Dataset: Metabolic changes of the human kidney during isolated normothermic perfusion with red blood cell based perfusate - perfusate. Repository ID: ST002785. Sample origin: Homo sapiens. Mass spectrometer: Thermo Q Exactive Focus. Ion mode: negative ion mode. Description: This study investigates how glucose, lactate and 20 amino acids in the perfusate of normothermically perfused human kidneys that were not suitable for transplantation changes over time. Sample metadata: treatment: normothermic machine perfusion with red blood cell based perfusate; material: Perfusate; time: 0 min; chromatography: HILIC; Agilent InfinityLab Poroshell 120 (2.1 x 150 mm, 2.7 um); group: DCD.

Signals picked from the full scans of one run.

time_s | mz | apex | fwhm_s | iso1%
991 | 78.958 | 1.6e5 | 6 | -
991 | 175.018 | 1.6e5 | 3 | -
991 | 76.970 | 7.0e4 | 10 | -
991 | 119.070 | 5.3e4 | 3 | -
992 | 174.893 | 1.4e5 | 3 | -
993 | 174.907 | 3.1e4 | 10 | -
993 | 78.958 | 1.6e5 | 10 | -
994 | 76.970 | 6.5e4 | 3 | -
994 | 175.020 | 1.3e5 | 2 | -
994 | 156.894 | 2.9e4 | 9 | -
995 | 174.893 | 1.4e5 | 3 | -
996 | 118.999 | 5.2e4 | 4 | -
996 | 113.024 | 3.1e4 | 16 | -
997 | 125.900 | 3.2e4 | 4 | -
998 | 174.895 | 1.5e5 | 4 | -
998 | 76.970 | 6.4e4 | 3 | -
999 | 174.892 | 1.1e5 | 1 | -
999 | 175.018 | 1.5e5 | 8 | -
999 | 305.875 | 4.2e4 | 11 | -
1000 | 174.893 | 1.2e5 | 2 | -
1000 | 76.970 | 6.1e4 | 3 | -
1001 | 175.005 | 3.1e4 | 19 | -
1001 | 175.020 | 1.2e5 | 1 | -
1001 | 119.070 | 4.2e4 | 2 | -
1002 | 125.900 | 3.0e4 | 2 | -
1003 | 175.020 | 1.3e5 | 2 | -
1004 | 174.893 | 1.3e5 | 1 | -
1004 | 118.999 | 4.6e4 | 2 | -
1005 | 76.970 | 6.5e4 | 10 | -
1006 | 174.895 | 1.5e5 | 5 | -
1006 | 105.019 | 1.4e5 | 49 | -
1006 | 136.991 | 7.0e4 | 92 | -
1006 | 119.000 | 5.1e4 | 10 | -
1007 | 125.900 | 3.6e4 | 8 | -
1007 | 159.077 | 3.3e4 | 12 | -
1007 | 174.900 | 4.8e4 | 28 | -
1008 | 174.893 | 1.3e5 | 3 | -
1009 | 78.958 | 1.5e5 | 3 | -
1009 | 174.896 | 1.4e5 | 5 | -
1009 | 119.001 | 4.0e4 | 2 | -
1010 | 96.977 | 8.8e4 | 13 | -
1010 | 175.017 | 1.2e5 | 1 | -
1011 | 78.958 | 1.5e5 | 7 | -
1012 | 157.087 | 8.2e4 | 414 | -
1013 | 119.001 | 5.1e4 | 2 | -
1013 | 125.900 | 2.9e4 | 6 | -
1014 | 76.970 | 6.2e4 | 4 | -
1016 | 125.900 | 4.0e4 | 9 | -
1017 | 115.040 | 1.4e5 | 417 | -
1017 | 78.958 | 1.5e5 | 8 | -
1018 | 76.970 | 6.8e4 | 4 | -
1019 | 174.899 | 4.7e4 | 3 | -
1020 | 174.894 | 1.5e5 | 7 | -
1021 | 78.958 | 1.5e5 | 2 | -
1022 | 76.970 | 7.0e4 | 3 | -
1024 | 78.958 | 1.4e5 | 13 | -
1025 | 119.070 | 4.6e4 | 3 | -
1027 | 174.893 | 1.3e5 | 1 | -
1028 | 175.020 | 1.1e5 | 2 | -
1029 | 174.894 | 1.4e5 | 4 | -
1029 | 78.958 | 1.4e5 | 5 | -
1029 | 76.970 | 6.3e4 | 6 | -
1029 | 119.000 | 5.3e4 | 5 | -
1030 | 78.958 | 1.5e5 | 7 | -
1030 | 125.900 | 3.4e4 | 16 | -
1032 | 174.907 | 3.1e4 | 24 | -
1033 | 78.958 | 1.3e5 | 2 | -
1033 | 175.014 | 2.9e4 | 3 | -
1034 | 151.061 | 5.5e4 | 145 | -
1034 | 174.896 | 1.4e5 | 5 | -
1034 | 119.001 | 4.7e4 | 6 | -
1036 | 159.078 | 2.9e4 | 12 | -
1038 | 76.970 | 6.4e4 | 11 | -
1038 | 118.999 | 5.0e4 | 4 | -
1038 | 174.894 | 1.4e5 | 5 | -
1038 | 85.029 | 5.3e4 | 110 | -
1040 | 175.018 | 1.5e5 | 6 | -
1040 | 119.069 | 5.7e4 | 6 | -
1041 | 78.958 | 1.6e5 | 9 | -
1041 | 125.900 | 3.6e4 | 23 | -
1043 | 76.970 | 5.9e4 | 3 | -
1044 | 118.999 | 4.9e4 | 5 | -
1044 | 387.997 | 3.1e4 | 40 | -
1044 | 174.894 | 1.4e5 | 3 | -
1045 | 76.970 | 7.2e4 | 4 | -
1045 | 119.001 | 5.3e4 | 5 | -
1045 | 78.958 | 1.3e5 | 8 | -
1045 | 105.019 | 1.3e5 | 66 | -
1045 | 74.033 | 4.0e4 | 447 | -
1046 | 174.909 | 3.1e4 | 10 | -
1046 | 156.895 | 3.0e4 | 5 | -
1047 | 78.958 | 1.3e5 | 6 | -
1047 | 174.896 | 1.0e5 | 3 | -
1048 | 234.975 | 1.0e5 | 354 | -
1048 | 175.018 | 1.4e5 | 11 | -
1049 | 78.958 | 1.5e5 | 4 | -
1050 | 174.893 | 1.3e5 | 7 | -
1050 | 76.970 | 6.5e4 | 6 | -
1051 | 217.854 | 3.5e4 | 8 | -
1051 | 78.958 | 1.5e5 | 5 | -
1055 | 118.999 | 5.0e4 | 9 | -
1055 | 78.958 | 1.5e5 | 5 | -
1056 | 174.895 | 1.4e5 | 4 | -
1058 | 76.970 | 6.9e4 | 5 | -
1058 | 175.019 | 1.4e5 | 14 | -
1058 | 174.892 | 6.3e4 | 3 | -
1058 | 119.070 | 5.4e4 | 5 | -
1059 | 78.958 | 1.4e5 | 5 | -
1060 | 119.001 | 5.0e4 | 6 | -
1061 | 78.958 | 1.4e5 | 5 | -
1061 | 125.900 | 4.0e4 | 3 | -
1061 | 159.077 | 3.0e4 | 8 | -
1062 | 76.970 | 6.3e4 | 6 | -
1063 | 236.971 | 4.1e4 | 159 | -
1063 | 175.016 | 8.7e4 | 5 | -
1063 | 168.988 | 2.9e4 | 8 | -
1064 | 78.958 | 1.4e5 | 5 | -
1064 | 118.999 | 4.1e4 | 6 | -
1066 | 143.071 | 8.2e4 | 364 | -
1066 | 119.070 | 5.6e4 | 9 | -
1066 | 174.899 | 5.2e4 | 27 | -
1066 | 79.956 | 2.9e4 | 5 | -
1068 | 360.958 | 7.9e4 | 185 | -
1069 | 393.877 | 3.0e4 | 11 | -
1069 | 96.977 | 1.0e5 | 60 | -
1070 | 78.958 | 1.4e5 | 9 | -
1072 | 119.000 | 5.5e4 | 5 | -
1073 | 119.070 | 5.0e4 | 5 | -
1073 | 156.894 | 3.0e4 | 15 | -
1073 | 174.892 | 3.7e4 | 3 | -
1074 | 76.970 | 7.0e4 | 10 | -
1074 | 119.000 | 4.9e4 | 3 | -
1074 | 175.016 | 7.1e4 | 2 | -
1077 | 175.019 | 1.4e5 | 12 | -
1077 | 78.958 | 1.4e5 | 3 | -
1077 | 124.040 | 7.2e4 | 195 | -
1078 | 76.970 | 6.1e4 | 3 | -
1078 | 119.070 | 5.5e4 | 8 | -
1079 | 174.899 | 4.5e4 | 12 | -
1079 | 76.970 | 7.6e4 | 3 | -
1080 | 78.958 | 1.4e5 | 10 | -
1080 | 174.893 | 1.2e5 | 3 | -
1080 | 92.034 | 2.4e5 | 253 | -
1081 | 119.001 | 5.3e4 | 4 | -
1082 | 96.977 | 8.9e4 | 18 | -
1082 | 115.007 | 2.1e5 | 27 | -
1082 | 76.970 | 6.3e4 | 2 | -
1082 | 88.040 | 4.9e4 | 230 | -
1082 | 125.900 | 3.4e4 | 13 | -
1083 | 174.895 | 1.3e5 | 7 | -
1084 | 174.893 | 9.6e4 | 1 | -
1084 | 118.999 | 4.3e4 | 2 | -
1085 | 175.020 | 1.1e5 | 3 | -
1085 | 85.029 | 4.7e4 | 89 | -
1085 | 78.958 | 1.3e5 | 4 | -
1085 | 125.900 | 3.1e4 | 5 | -
1086 | 175.017 | 1.1e5 | 3 | -
1086 | 118.999 | 4.7e4 | 4 | -
1087 | 101.024 | 1.3e5 | 401 | -
1087 | 228.009 | 2.9e4 | 12 | -
1088 | 175.018 | 1.3e5 | 7 | -
1088 | 119.070 | 6.0e4 | 7 | -
1088 | 78.958 | 1.3e5 | 7 | -
1088 | 276.879 | 1.0e5 | 219 | -
1088 | 76.970 | 7.2e4 | 11 | -
1088 | 174.893 | 1.1e5 | 5 | -
1088 | 96.977 | 9.3e4 | 3 | -
1088 | 156.012 | 6.3e4 | 432 | -
1088 | 434.833 | 3.9e4 | 112 | -
1089 | 374.865 | 3.8e4 | 56 | -
1089 | 174.907 | 3.0e4 | 9 | -
1092 | 174.893 | 1.0e5 | 2 | -
1092 | 118.999 | 4.4e4 | 3 | -
1092 | 119.069 | 5.6e4 | 3 | -
1093 | 130.060 | 3.2e4 | 4 | -
1094 | 119.000 | 4.9e4 | 3 | -
1094 | 78.959 | 9.2e4 | 17 | -
1095 | 76.970 | 6.7e4 | 2 | -
1098 | 175.020 | 1.1e5 | 3 | -
1098 | 119.070 | 5.2e4 | 3 | -
1098 | 125.900 | 3.5e4 | 9 | -
1098 | 228.004 | 1.0e5 | 265 | -
1098 | 276.887 | 5.7e4 | 141 | -
1098 | 76.970 | 7.5e4 | 3 | -
1098 | 119.000 | 5.3e4 | 5 | -
1100 | 175.018 | 1.1e5 | 2 | -
1100 | 96.977 | 9.3e4 | 9 | -
1100 | 76.970 | 6.8e4 | 4 | -
1102 | 175.020 | 9.5e4 | 3 | -
1102 | 174.895 | 1.1e5 | 4 | -
1102 | 119.000 | 5.2e4 | 4 | -
1103 | 136.991 | 7.1e4 | 84 | -
1103 | 105.019 | 1.4e5 | 71 | -
1103 | 256.871 | 6.9e4 | 261 | -
1104 | 131.071 | 5.2e4 | 254 | -
1105 | 174.896 | 1.0e5 | 6 | -
1105 | 119.070 | 4.6e4 | 7 | -
1107 | 130.060 | 3.0e4 | 6 | -
1107 | 175.019 | 1.0e5 | 7 | -
1108 | 180.900 | 1.1e5 | 274 | -
